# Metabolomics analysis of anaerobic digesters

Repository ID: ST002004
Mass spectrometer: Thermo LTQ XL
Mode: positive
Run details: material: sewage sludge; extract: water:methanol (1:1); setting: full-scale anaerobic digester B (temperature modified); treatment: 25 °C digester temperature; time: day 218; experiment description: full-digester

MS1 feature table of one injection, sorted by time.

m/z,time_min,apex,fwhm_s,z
59.060,0.05,4.1e5,3,-
60.044,0.11,3.8e5,8,-
59.060,0.11,3.4e5,6,-
59.060,0.14,4.0e5,4,-
325.073,0.14,1.5e4,10,-
96.921,0.16,1.4e4,6,-
171.149,0.19,6.7e4,29,-
286.108,0.20,1.9e4,8,-
286.106,0.20,1.3e4,24,-
81.044,0.20,8.8e3,22,-
326.068,0.22,1.3e4,11,-
88.075,0.23,3.0e5,10,-
325.072,0.26,1.4e4,6,-
59.060,0.28,4.1e5,17,-
60.044,0.31,3.6e5,4,-
96.922,0.31,7.7e3,14,-
114.091,0.34,1.3e4,15,-
80.993,0.36,1.1e4,22,-
60.044,0.37,4.1e5,7,-
459.350,0.37,1.0e4,15,-
268.097,0.37,9.8e3,33,-
88.075,0.39,2.8e5,12,-
344.225,0.41,3.0e5,6,1
358.241,0.41,9.5e4,6,1
365.154,0.41,1.3e4,9,-
330.209,0.42,3.1e5,6,1
268.103,0.42,2.3e5,12,1
316.194,0.42,3.2e4,7,1
351.139,0.42,1.3e4,7,-
403.110,0.42,9.7e3,14,-
64.015,0.45,3.8e5,9,-
83.060,0.45,1.4e4,7,-
492.323,0.47,1.3e4,6,1
576.464,0.47,1.1e4,7,-
277.960,0.48,8.9e3,10,-
270.099,0.48,8.5e3,13,-
424.362,0.50,1.0e4,22,-
294.208,0.50,9.8e3,9,-
496.420,0.50,8.8e3,8,-
59.060,0.52,2.6e5,6,-
64.015,0.53,3.2e5,8,-
324.256,0.53,1.1e4,6,-
60.044,0.55,3.7e5,14,-
427.378,0.55,5.1e4,6,1
391.284,0.55,1.6e4,8,-
59.060,0.56,2.9e5,7,-
296.225,0.56,1.5e4,4,-
310.241,0.56,1.3e4,7,-
79.991,0.56,8.8e3,12,-
270.279,0.58,5.8e4,4,-
254.154,0.58,4.3e4,5,-
375.347,0.58,1.3e4,4,-
361.331,0.59,3.1e4,5,1
372.274,0.59,2.9e4,6,-
267.172,0.59,2.3e4,6,-
393.285,0.59,1.7e4,5,-
349.135,0.59,1.6e4,4,-
147.080,0.59,1.2e4,6,-
316.211,0.59,8.5e3,6,-
273.185,0.59,7.4e3,8,-
333.300,0.61,1.1e5,6,1
347.315,0.61,3.3e4,5,1
306.300,0.61,2.9e4,5,-
378.358,0.61,2.9e4,6,-
391.341,0.61,2.9e4,6,1
289.273,0.61,2.4e4,6,-
405.357,0.61,1.8e4,8,-
114.091,0.61,1.2e4,22,-
233.138,0.61,9.7e3,3,-
350.326,0.63,2.0e5,5,1
364.342,0.63,5.9e4,6,1
466.409,0.63,2.7e4,8,-
422.383,0.63,2.2e4,6,-
480.425,0.63,1.8e4,5,-
371.255,0.63,1.6e4,7,-
371.298,0.63,1.6e4,5,-
368.028,0.63,1.3e4,6,-
308.170,0.63,1.2e4,4,-
275.258,0.63,1.2e4,5,-
399.251,0.63,1.1e4,5,-
355.281,0.63,1.0e4,5,-
158.153,0.63,7.8e3,7,-
415.211,0.64,4.1e5,5,1
336.311,0.64,7.5e4,5,1
319.284,0.64,5.6e4,5,1
453.167,0.64,4.5e4,6,1
473.264,0.64,3.6e4,5,-
377.326,0.64,3.1e4,7,1
151.096,0.64,1.8e4,13,-
502.278,0.64,1.4e4,5,-
249.206,0.64,1.4e4,6,-
524.451,0.64,1.3e4,7,-
228.232,0.64,8.7e3,6,-
357.311,0.66,4.0e4,5,-
408.368,0.66,3.9e4,9,1
369.170,0.66,1.8e4,5,-
267.122,0.66,1.6e4,5,-
308.279,0.66,1.3e4,6,-
291.252,0.66,9.9e3,7,-
293.105,0.66,9.8e3,5,-
357.240,0.66,8.4e3,5,-
425.136,0.67,1.4e5,5,1
445.233,0.67,8.6e4,8,1
394.352,0.67,4.7e4,6,1
216.159,0.67,3.4e4,5,-
474.248,0.67,2.0e4,8,1
281.102,0.67,1.5e4,4,-
105.069,0.67,1.3e4,4,-
570.544,0.67,1.0e4,5,-
314.093,0.67,9.8e3,9,-
584.561,0.67,7.6e3,4,-
319.263,0.67,7.5e3,9,-
258.243,0.69,1.2e5,5,1
380.337,0.69,6.5e4,5,1
363.310,0.69,4.0e4,5,-
510.436,0.69,1.7e4,9,-
286.274,0.69,1.3e4,5,-
556.530,0.69,9.6e3,5,-
582.493,0.69,8.4e3,8,-
538.466,0.69,7.6e3,8,-
228.196,0.70,7.4e4,5,1
298.274,0.70,4.6e4,6,1
317.247,0.70,2.0e4,9,-
214.180,0.70,1.6e4,5,-
221.175,0.70,1.5e4,5,-
276.196,0.70,1.3e4,5,-
352.305,0.70,9.2e3,5,-
243.170,0.72,1.9e4,6,-
237.102,0.72,1.3e4,4,-
268.097,0.72,1.2e4,23,-
105.070,0.72,8.4e3,8,-
286.107,0.72,7.8e3,10,-
64.015,0.73,4.1e5,13,-
59.060,0.73,2.8e5,5,-
207.159,0.73,8.7e4,5,1
438.378,0.73,4.5e4,7,1
452.394,0.73,3.4e4,8,1
244.227,0.73,2.3e4,5,-
224.185,0.73,2.3e4,6,-
80.993,0.73,9.7e3,13,-
104.992,0.73,8.5e3,7,-
460.269,0.73,8.1e3,10,-
568.477,0.73,7.8e3,8,-
424.363,0.75,9.4e4,4,1
490.352,0.75,2.5e4,4,-
295.121,0.75,1.4e4,5,-
324.238,0.75,1.1e4,6,-
445.293,0.75,8.8e3,5,-
286.237,0.76,2.9e4,5,-
182.154,0.76,1.8e4,4,-
202.043,0.76,1.1e4,4,-
382.279,0.76,1.0e4,5,-
288.253,0.78,1.8e5,4,-
502.373,0.78,8.2e4,4,1
159.043,0.78,2.1e4,8,-
162.946,0.78,1.3e4,3,-
554.461,0.78,1.3e4,5,-
286.120,0.78,1.3e4,12,-
498.363,0.78,9.2e3,5,-
333.206,0.78,8.7e3,5,-
440.321,0.78,8.6e3,5,-
88.075,0.79,3.1e5,4,-
251.185,0.79,1.6e5,4,-
316.284,0.79,9.1e4,5,1
144.982,0.79,9.0e4,5,-
482.405,0.79,8.5e4,4,-
168.138,0.79,7.1e4,3,-
142.016,0.79,3.6e4,4,-
146.980,0.79,3.2e4,6,-
496.420,0.79,3.1e4,5,1
111.066,0.79,2.6e4,11,-
296.258,0.79,1.7e4,4,-
172.133,0.79,1.6e4,4,-
231.159,0.79,9.4e3,9,-
297.242,0.81,2.8e5,4,-
295.227,0.81,2.8e5,4,-
325.237,0.81,2.5e5,5,-
269.211,0.81,2.2e5,3,-
293.211,0.81,1.3e5,4,-
193.143,0.81,1.2e5,3,-
311.222,0.81,1.0e5,3,-
526.430,0.81,8.8e4,3,-
287.117,0.81,8.5e4,11,-
546.399,0.81,8.1e4,4,1
590.426,0.81,7.2e4,3,-
468.389,0.81,7.2e4,4,-
442.337,0.81,5.6e4,3,-
500.379,0.81,5.0e4,3,-
279.232,0.81,4.5e4,4,-
330.264,0.81,4.5e4,3,-
196.169,0.81,3.2e4,6,-
277.216,0.81,3.1e4,4,-
312.253,0.81,2.2e4,5,-
598.488,0.81,2.0e4,4,-
274.238,0.81,1.8e4,4,-
319.227,0.81,1.7e4,7,-
512.415,0.82,1.1e5,4,-
324.070,0.82,1.1e5,11,1
284.222,0.82,9.2e4,4,-
114.091,0.82,6.0e4,4,-
644.494,0.82,5.1e4,3,-
244.190,0.82,4.8e4,4,-
570.457,0.82,4.2e4,4,-
308.096,0.82,3.4e4,4,-
267.196,0.82,2.2e4,5,-
96.922,0.82,1.8e4,5,-
242.175,0.82,1.4e4,4,-
112.895,0.82,1.2e4,6,-
194.609,0.82,9.0e3,16,-
66.149,0.82,7.9e3,34,-
118.086,0.84,2.8e4,8,-
302.269,0.84,1.3e4,5,-
300.289,0.85,4.0e5,4,-
326.378,0.85,9.2e4,4,1
256.263,0.85,6.7e4,4,-
328.321,0.85,2.1e4,7,-
140.001,0.85,1.6e4,7,-
181.028,0.85,1.3e4,5,-
81.044,0.85,9.8e3,20,-
406.202,0.87,3.3e5,4,1
101.071,0.87,5.4e4,10,-
296.135,0.87,1.2e4,13,-
304.299,0.88,1.9e5,5,1
82.052,0.88,8.0e3,7,-
242.284,0.90,2.9e5,5,1
123.091,0.90,1.8e5,8,1
316.212,0.90,2.1e4,5,-
270.315,0.90,1.3e4,5,-
358.367,0.91,2.3e4,11,-
399.358,0.91,7.7e3,8,-
330.336,0.93,2.6e4,13,1
130.158,0.93,2.2e4,40,-
165.109,0.93,1.7e4,15,-
356.352,0.93,1.4e4,15,-
287.116,0.94,3.1e4,9,-
124.086,0.94,2.4e4,15,-
227.175,0.94,1.6e4,15,-
74.096,0.96,5.4e4,64,-
334.295,0.96,9.1e3,6,-
279.159,1.02,1.5e4,25,-
81.044,1.03,1.1e4,13,-
101.071,1.05,1.9e4,13,-
251.185,1.05,8.0e3,32,-
114.091,1.08,1.6e4,5,-
179.040,1.09,1.3e5,12,-
122.096,1.13,1.2e4,56,-
194.070,1.13,1.0e4,23,-
89.059,1.13,9.8e3,8,-
124.040,1.13,7.5e3,9,-
711.070,1.14,1.9e5,73,-
707.076,1.14,2.5e4,48,-
234.040,1.14,1.0e4,44,-
299.258,1.14,9.8e3,18,-
715.064,1.16,1.7e5,72,1
340.047,1.16,6.2e4,71,-
127.050,1.16,1.9e4,10,-
230.046,1.16,1.6e4,8,-
285.032,1.16,1.5e4,14,-
289.041,1.16,1.3e4,57,-
105.090,1.16,1.1e4,16,-
733.995,1.16,7.9e3,22,-
209.138,1.16,7.6e3,26,-
195.122,1.17,1.4e5,8,-
709.073,1.17,9.7e4,71,1
338.050,1.17,8.6e4,71,-
217.104,1.17,3.3e4,27,-
721.055,1.17,1.5e4,35,-
173.078,1.17,9.1e3,18,-
713.067,1.19,2.1e5,73,-
719.058,1.19,4.0e4,73,-
287.043,1.19,3.9e4,49,-
459.350,1.19,1.3e4,35,-
605.032,1.19,8.9e3,6,-
285.046,1.20,6.0e4,74,-
88.063,1.20,1.5e4,16,-
82.052,1.20,8.7e3,25,-
164.110,1.22,2.3e5,22,-
60.044,1.22,1.8e5,9,-
512.414,1.22,9.5e3,25,-
195.122,1.23,2.9e5,11,-
64.015,1.23,2.0e5,12,-
207.159,1.23,1.6e4,30,-
296.135,1.23,8.9e3,17,-
415.324,1.23,7.8e3,24,-
166.107,1.25,8.0e3,16,-
141.066,1.26,9.1e3,20,-
165.113,1.28,1.3e4,10,-
199.180,1.28,7.9e3,26,-
438.378,1.29,1.8e4,20,-
177.043,1.31,1.6e5,46,-
168.122,1.31,3.2e4,25,-
712.066,1.31,1.4e4,43,-
114.091,1.31,1.4e4,14,-
714.063,1.31,1.3e4,22,-
502.372,1.34,4.4e4,46,-
306.263,1.34,2.0e4,78,-
316.284,1.34,7.5e3,6,-
79.989,1.35,2.3e5,25,-
151.096,1.35,7.3e4,27,-
165.113,1.35,1.6e4,4,-
88.063,1.35,1.4e4,14,-
287.029,1.35,8.9e3,14,-
83.060,1.37,5.8e4,35,-
256.263,1.38,9.8e3,29,-
195.122,1.40,2.2e5,16,1
503.376,1.41,1.2e4,26,-
59.060,1.43,3.8e5,5,-
175.096,1.43,1.7e4,25,-
60.044,1.44,2.5e5,15,-
133.085,1.44,1.7e4,9,-
212.149,1.46,4.1e4,35,-
89.059,1.46,3.2e4,4,-
177.112,1.46,8.6e3,11,-
731.999,1.46,8.4e3,61,-
342.044,1.47,2.5e4,71,-
59.060,1.49,3.7e5,9,-
287.116,1.49,1.8e4,18,-
79.989,1.53,2.9e5,11,-
113.034,1.53,7.6e3,26,-
88.063,1.56,1.4e4,16,-
424.362,1.56,1.2e4,5,-
283.049,1.58,3.9e4,70,-
245.076,1.58,1.5e4,26,-
60.044,1.59,2.8e5,7,-
733.997,1.59,1.2e4,33,-
210.133,1.64,9.6e3,28,-
89.059,1.66,1.2e4,7,-
60.044,1.67,2.8e5,6,-
64.015,1.67,2.2e5,12,-
114.091,1.67,1.2e4,10,-
199.180,1.67,9.3e3,11,-
164.110,1.69,2.2e5,17,-
81.987,1.69,1.8e4,16,-
232.044,1.69,1.2e4,13,-
64.015,1.70,2.0e5,7,-
81.044,1.70,1.0e4,17,-
101.071,1.72,1.2e4,5,-
268.097,1.72,8.1e3,18,-
79.989,1.75,3.9e5,13,-
60.044,1.75,3.2e5,8,-
159.043,1.75,2.4e4,38,-
81.987,1.76,1.3e4,13,-
64.015,1.78,2.7e5,4,-
326.378,1.78,8.5e3,40,-
266.124,1.79,3.4e4,21,-
287.116,1.82,1.6e4,17,-
165.113,1.82,1.1e4,26,-
274.267,1.84,1.1e4,9,-
164.110,1.87,2.1e5,20,-
59.060,1.88,3.5e5,4,-
60.044,1.90,2.7e5,11,-
101.071,1.90,1.5e4,14,-
256.175,1.91,4.2e4,40,-
254.159,1.91,1.3e4,7,-
243.287,1.91,1.1e4,8,-
168.068,1.91,9.7e3,23,-
64.015,1.93,2.3e5,31,-
56.049,1.93,7.9e3,8,-
105.042,1.93,7.7e3,11,-
179.040,1.94,1.5e5,17,-
177.043,1.94,1.3e5,21,-
181.037,1.94,3.6e4,13,-
304.299,1.94,1.9e4,10,-
196.067,1.94,7.7e3,76,-
59.060,1.96,4.0e5,9,1
239.149,1.96,9.0e4,43,1
607.032,1.96,7.7e3,11,-
74.096,1.98,4.1e4,11,-
232.043,1.98,2.1e4,14,-
88.063,1.98,1.7e4,19,-
274.267,1.99,1.7e4,8,-
71.037,1.99,8.1e3,14,-
336.053,2.01,3.7e4,73,-
546.399,2.01,2.0e4,43,1
716.060,2.01,1.0e4,23,-
512.415,2.01,8.4e3,27,-
219.123,2.01,8.1e3,32,-
194.070,2.04,8.9e3,14,-
274.279,2.05,2.9e4,11,-
83.060,2.05,2.7e4,13,-
274.268,2.05,1.8e4,6,-
261.130,2.05,1.6e4,17,-
81.044,2.05,1.1e4,19,-
105.090,2.05,7.6e3,14,-
274.281,2.07,2.0e4,8,-
59.060,2.08,3.1e5,18,-
136.061,2.08,9.7e4,10,-
252.114,2.08,2.0e4,10,-
168.068,2.08,8.8e3,24,-
285.033,2.10,9.1e3,7,-
287.030,2.10,7.9e3,10,-
74.096,2.11,4.0e4,15,-
114.091,2.11,1.4e4,19,-
305.157,2.11,9.4e3,35,-
344.227,2.13,1.1e4,9,-
227.175,2.14,2.4e4,30,-
137.045,2.16,3.0e5,5,-
136.061,2.16,2.4e5,5,-
287.116,2.16,1.9e4,17,-
101.071,2.22,2.3e4,10,-
